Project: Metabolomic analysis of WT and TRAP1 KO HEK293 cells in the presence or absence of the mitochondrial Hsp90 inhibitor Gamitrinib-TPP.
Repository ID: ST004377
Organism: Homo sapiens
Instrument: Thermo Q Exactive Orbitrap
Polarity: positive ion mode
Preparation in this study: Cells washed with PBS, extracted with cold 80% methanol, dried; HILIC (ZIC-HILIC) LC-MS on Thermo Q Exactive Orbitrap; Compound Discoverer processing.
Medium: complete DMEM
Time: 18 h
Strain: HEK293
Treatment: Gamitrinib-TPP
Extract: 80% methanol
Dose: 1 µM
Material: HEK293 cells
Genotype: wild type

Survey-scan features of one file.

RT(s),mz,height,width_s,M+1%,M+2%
868,484.832,2.9e4,32,-,-
868,242.907,2.9e4,25,-,-
868,243.983,2.3e4,33,-,-
868,370.253,2.1e4,26,-,-
868,506.813,1.7e4,24,-,-
868,322.909,1.7e4,22,-,-
868,259.961,1.7e4,45,-,-
869,183.975,1.8e5,110,-,-
869,300.892,1.1e5,58,-,-
869,405.029,3.3e4,11,-,-
869,298.187,2.5e4,12,-,-
869,284.889,2.2e4,54,-,-
872,307.051,3.0e4,13,-,-
872,326.888,2.9e4,56,-,-
872,301.043,1.7e4,12,-,-
873,285.069,2.3e5,14,10,-
873,369.249,1.3e5,26,-,-
873,147.113,3.2e4,43,-,-
873,203.183,2.2e4,379,-,-
875,355.019,2.1e4,13,-,-
876,420.840,3.2e4,26,-,-
876,405.017,1.7e4,8,-,-
877,262.897,1.1e5,26,-,-
877,278.871,2.8e4,25,-,-
877,284.879,2.6e4,25,-,-
877,382.883,2.4e4,45,-,-
877,134.045,2.2e4,18,-,-
879,278.910,5.3e4,21,-,-
879,240.915,2.5e4,22,-,-
879,340.874,2.3e4,25,-,-
879,256.928,2.2e4,16,-,-
880,271.053,1.5e5,13,9,-
880,391.002,3.1e4,9,-,-
881,212.953,5.1e4,17,-,-
881,192.032,2.4e4,14,-,-
881,176.962,2.2e4,17,-,-
883,357.249,3.9e4,22,-,-
883,250.038,3.5e4,13,-,-
883,180.894,3.3e4,24,-,-
883,612.127,1.8e4,9,-,-
